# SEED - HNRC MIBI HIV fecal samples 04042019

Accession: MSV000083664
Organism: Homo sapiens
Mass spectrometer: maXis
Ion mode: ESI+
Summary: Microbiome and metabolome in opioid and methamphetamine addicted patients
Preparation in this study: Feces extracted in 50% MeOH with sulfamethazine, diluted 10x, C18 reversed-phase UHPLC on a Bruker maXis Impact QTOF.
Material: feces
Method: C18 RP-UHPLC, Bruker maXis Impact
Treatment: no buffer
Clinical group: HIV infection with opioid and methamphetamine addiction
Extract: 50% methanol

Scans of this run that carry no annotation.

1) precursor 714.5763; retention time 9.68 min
> 416.3221 1.00
> 341.2890 0.37
> 323.2788 0.29
> 417.3241 0.28
> 342.2936 0.12
> 299.2622 0.10
> 696.6022 0.08
> 281.2524 0.06
> 324.2819 0.06
> 161.1346 0.06
> 149.1338 0.06
> 135.1177 0.05
> 538.5272 0.05
> 418.3280 0.04
> 177.1279 0.04
> 76.0398 0.04
> 226.1465 0.04
> 252.1625 0.04

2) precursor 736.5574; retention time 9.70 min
> 736.5574 1.00
> 734.5459 0.47
> 321.2454 0.27
> 733.5305 0.26
> 299.0681 0.09
> 438.2977 0.08
> 323.2622 0.06
> 716.5325 0.05
> 322.2490 0.05
> 401.3159 0.04
> 149.0463 0.04
> 281.0553 0.04
> 734.4749 0.04
> 429.3331 0.03
> 415.0479 0.03
> 439.3098 0.03
> 695.4648 0.03

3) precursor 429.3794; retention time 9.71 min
> 165.0927 1.00
> 163.1131 0.20
> 177.0940 0.18
> 149.0991 0.17
> 191.1087 0.17
> 205.1237 0.13
> 166.0984 0.11
> 219.1404 0.11
> 427.3063 0.07
> 187.1157 0.07
> 201.1336 0.06
> 159.1175 0.06
> 233.1591 0.06
> 137.0990 0.06
> 175.1126 0.06
> 135.0835 0.05
> 109.1030 0.05
> 215.1456 0.05

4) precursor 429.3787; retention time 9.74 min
> 165.0934 1.00
> 177.0927 0.23
> 429.3749 0.19
> 205.1252 0.19
> 191.1079 0.18
> 166.0972 0.13
> 219.1426 0.12
> 163.1129 0.12
> 149.0990 0.12
> 427.3061 0.11
> 137.0959 0.07
> 177.1280 0.07
> 233.1584 0.06
> 167.0717 0.06
> 175.1159 0.06
> 190.0984 0.04
> 119.0864 0.04
> 178.0968 0.04

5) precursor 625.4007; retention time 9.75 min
> 622.0370 1.00
> 623.0399 0.26
> 625.4006 0.16
> 540.0146 0.13
> 477.9973 0.05
> 558.0231 0.05
> 393.9765 0.03
> 476.0012 0.03
> 455.9927 0.02
> 413.9812 0.02

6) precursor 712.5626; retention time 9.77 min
> 414.3056 1.00
> 415.3089 0.31
> 339.2727 0.30
> 321.2603 0.15
> 158.0826 0.11
> 710.5380 0.10
> 211.1504 0.09
> 340.2767 0.09
> 454.2998 0.08
> 696.5985 0.07
> 215.1807 0.07
> 304.1942 0.06
> 135.1173 0.05
> 229.1634 0.05
> 416.3192 0.05
> 187.1518 0.05
> 292.1985 0.04
> 697.5944 0.04

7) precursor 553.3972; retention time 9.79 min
> 313.1849 1.00
> 553.3968 0.53
> 314.1887 0.20
> 263.2019 0.06
> 315.1837 0.06
> 550.6379 0.03
> 312.1776 0.02

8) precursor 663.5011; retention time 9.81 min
> 663.5010 1.00
> 576.4667 0.14
> 421.2726 0.12
> 577.4836 0.03
> 645.4984 0.03
> 422.2756 0.03
> 629.4832 0.03
> 403.2623 0.03
> 128.0323 0.02
> 646.4950 0.02
> 601.4908 0.02
> 558.4675 0.01
> 627.4443 0.01
> 661.4603 0.01
> 334.2469 0.01
> 435.2812 0.01
> 553.3981 0.01
> 576.4133 0.01

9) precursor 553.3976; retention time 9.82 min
> 313.1851 1.00
> 553.3970 0.46
> 314.1885 0.18
> 263.2017 0.06
> 315.1850 0.05
> 312.1773 0.02

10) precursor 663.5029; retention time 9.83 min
> 663.5011 1.00
> 576.4675 0.17
> 421.2740 0.10
> 577.4684 0.05
> 128.0331 0.04
> 645.4897 0.03
> 422.2778 0.03
> 601.5008 0.02
> 625.4219 0.02
> 629.4772 0.02
> 578.4781 0.02
> 334.2372 0.02
> 628.4470 0.02
> 646.4949 0.01
> 602.5021 0.01
> 403.2582 0.01
> 404.2658 0.01
> 359.2791 0.01

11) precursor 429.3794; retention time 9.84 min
> 165.0932 1.00
> 163.1139 0.20
> 177.0932 0.19
> 205.1248 0.18
> 429.3789 0.16
> 191.1097 0.15
> 149.0979 0.14
> 166.0969 0.14
> 219.1416 0.08
> 175.1141 0.07
> 135.0821 0.05
> 137.0970 0.05
> 201.1299 0.05
> 139.0767 0.04
> 233.1568 0.04
> 177.1297 0.04
> 167.0714 0.04
> 187.1143 0.03

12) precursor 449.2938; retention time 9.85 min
> 187.0392 1.00
> 449.2939 0.72
> 184.8925 0.04
> 205.0508 0.04
> 447.3484 0.03

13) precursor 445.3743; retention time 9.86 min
> 139.0772 1.00
> 184.8906 0.67
> 165.0941 0.61
> 137.0607 0.54
> 149.1330 0.51
> 289.3021 0.38
> 417.3825 0.38

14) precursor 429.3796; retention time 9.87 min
> 165.0930 1.00
> 205.1250 0.15
> 191.1091 0.14
> 177.0934 0.13
> 163.1137 0.13
> 166.0971 0.11
> 149.0981 0.10
> 429.3773 0.08
> 175.1144 0.07
> 219.1408 0.07
> 137.0975 0.05
> 167.0735 0.04
> 159.1200 0.04
> 187.1145 0.04
> 201.1286 0.03
> 233.1566 0.03
> 173.0978 0.03
> 95.0875 0.03

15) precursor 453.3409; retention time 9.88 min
> 187.0394 1.00
> 188.0427 0.13
> 453.3380 0.11
> 450.3014 0.03

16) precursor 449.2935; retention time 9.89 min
> 187.0395 1.00
> 449.2938 0.99
> 184.8916 0.05
> 205.0483 0.03
> 139.0769 0.03
> 149.1322 0.03
> 80.9508 0.03

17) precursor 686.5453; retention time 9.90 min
> 355.2682 1.00
> 309.2625 0.91
> 337.2578 0.57
> 430.3005 0.46
> 310.2650 0.32
> 356.2716 0.28
> 245.1552 0.19
> 412.2916 0.19
> 431.3038 0.18
> 149.1349 0.16
> 145.1024 0.16
> 338.2604 0.15
> 215.1837 0.15
> 227.1469 0.15
> 319.2453 0.13
> 147.1195 0.12
> 201.1670 0.11
> 199.1486 0.10

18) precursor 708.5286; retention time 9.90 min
> 708.5270 1.00
> 309.2623 0.06
> 355.2672 0.05
> 430.3012 0.04
> 337.2550 0.04
> 705.5261 0.02
> 452.2827 0.01
> 356.2694 0.01
> 569.3929 0.01
> 145.1017 0.01
> 255.1801 0.01
> 191.1085 0.01
> 633.4897 0.01
> 412.2913 0.01
> 227.1462 0.01
> 705.5875 0.01
> 215.1807 0.01
> 121.1029 0.01

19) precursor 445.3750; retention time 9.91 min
> 139.0772 1.00
> 184.8897 0.99
> 165.0928 0.95
> 151.0763 0.49
> 445.3782 0.43
> 109.1020 0.40
> 443.3350 0.39
> 443.3736 0.38

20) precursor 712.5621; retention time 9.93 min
> 355.2686 1.00
> 709.5312 0.90
> 309.2612 0.76
> 337.2571 0.70
> 710.5405 0.54
> 430.3018 0.40
> 310.2656 0.32
> 356.2700 0.26
> 412.2917 0.26
> 338.2609 0.23
> 245.1574 0.20
> 431.3053 0.18
> 227.1446 0.14
> 145.1026 0.14
> 319.2470 0.13
> 149.1357 0.12
> 712.5546 0.10
> 215.1821 0.09

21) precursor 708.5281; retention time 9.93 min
> 708.5281 1.00
> 355.2679 0.29
> 309.2626 0.27
> 337.2570 0.17
> 430.2997 0.14
> 705.5347 0.13
> 145.1041 0.09
> 245.1569 0.09
> 412.2877 0.07
> 201.1660 0.06
> 692.5388 0.05
> 215.1847 0.05
> 436.2917 0.05
> 149.1363 0.04
> 414.3028 0.04
> 693.5255 0.04
> 135.1196 0.04
> 706.5282 0.04

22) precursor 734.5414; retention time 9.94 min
> 734.5436 1.00
> 732.5268 0.16
> 697.4926 0.08
> 698.4893 0.06
> 731.5132 0.04
> 375.2554 0.02
> 675.5059 0.02
> 452.2836 0.02
> 645.4647 0.01
> 700.4924 0.01
> 436.2984 0.01
> 718.5542 0.01
> 669.4284 0.01
> 732.6390 0.01
> 476.2874 0.01

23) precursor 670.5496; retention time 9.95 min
> 414.3061 1.00
> 415.3082 0.34
> 339.2728 0.32
> 201.1668 0.16
> 321.2613 0.13
> 215.1828 0.12
> 340.2767 0.12
> 158.0838 0.11
> 243.2138 0.07
> 243.1762 0.06
> 135.1175 0.06
> 416.3140 0.05
> 147.1186 0.05
> 161.1340 0.05
> 322.2658 0.05
> 229.1976 0.05
> 216.1852 0.04
> 252.1641 0.04

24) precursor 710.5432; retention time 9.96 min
> 710.5424 1.00
> 692.5321 0.23
> 436.2896 0.11
> 693.5350 0.11
> 355.2669 0.11
> 309.2633 0.07
> 337.2578 0.06
> 708.5298 0.05
> 430.3009 0.04
> 437.2918 0.03
> 694.5310 0.03
> 310.2669 0.02
> 356.2715 0.02
> 708.1815 0.02
> 412.2895 0.02
> 149.1349 0.02
> 145.1024 0.02
> 454.3032 0.02

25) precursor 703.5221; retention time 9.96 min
> 703.5228 1.00
> 700.5089 0.04
> 670.4923 0.03
> 645.4557 0.03
> 646.4560 0.02
> 355.0816 0.02
> 671.4762 0.02
> 701.5282 0.02
> 356.0786 0.01
> 613.5738 0.01
> 701.4503 0.01

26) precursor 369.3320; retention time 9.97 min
> 369.3311 1.00
> 187.1254 0.74
> 354.3097 0.10
> 188.1299 0.07
> 186.1161 0.06
> 200.1359 0.05
> 199.1261 0.05
> 213.1407 0.04
> 174.1163 0.03
> 355.3103 0.03
> 184.8911 0.02
> 172.0983 0.02

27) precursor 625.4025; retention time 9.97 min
> 622.0376 1.00
> 623.0416 0.26
> 625.4015 0.22
> 540.0158 0.12
> 477.9961 0.04
> 558.0251 0.04
> 393.9753 0.03
> 455.9909 0.03
> 476.0027 0.03
> 541.0173 0.03
> 623.4753 0.03
> 413.9797 0.02

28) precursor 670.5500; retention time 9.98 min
> 414.3052 1.00
> 339.2733 0.39
> 415.3090 0.37
> 201.1665 0.20
> 158.0832 0.18
> 321.2614 0.17
> 215.1825 0.14
> 340.2771 0.10
> 318.2108 0.07
> 243.1786 0.07
> 147.1198 0.07
> 135.1174 0.07
> 229.1979 0.06
> 322.2640 0.06
> 229.1612 0.05
> 149.1339 0.05
> 613.4301 0.05
> 243.2125 0.05

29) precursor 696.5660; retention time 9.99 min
> 414.3060 1.00
> 339.2734 0.38
> 415.3088 0.33
> 158.0829 0.15
> 201.1661 0.15
> 215.1827 0.13
> 321.2606 0.12
> 340.2744 0.08
> 318.2124 0.06
> 416.3133 0.06
> 669.4878 0.06
> 243.2152 0.06
> 149.1358 0.05
> 304.1945 0.05
> 229.1981 0.04
> 243.1767 0.04
> 202.1697 0.04
> 322.2663 0.03

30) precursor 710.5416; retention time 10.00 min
> 710.5424 1.00
> 309.2621 0.30
> 692.5328 0.24
> 355.2684 0.24
> 337.2582 0.18
> 436.2887 0.16
> 430.3011 0.14
> 693.5350 0.11
> 245.1588 0.07
> 671.4676 0.05
> 412.2901 0.05
> 149.1340 0.05
> 310.2646 0.04
> 319.2472 0.04
> 707.1772 0.04
> 708.5265 0.04
> 145.1005 0.04
> 694.5308 0.04
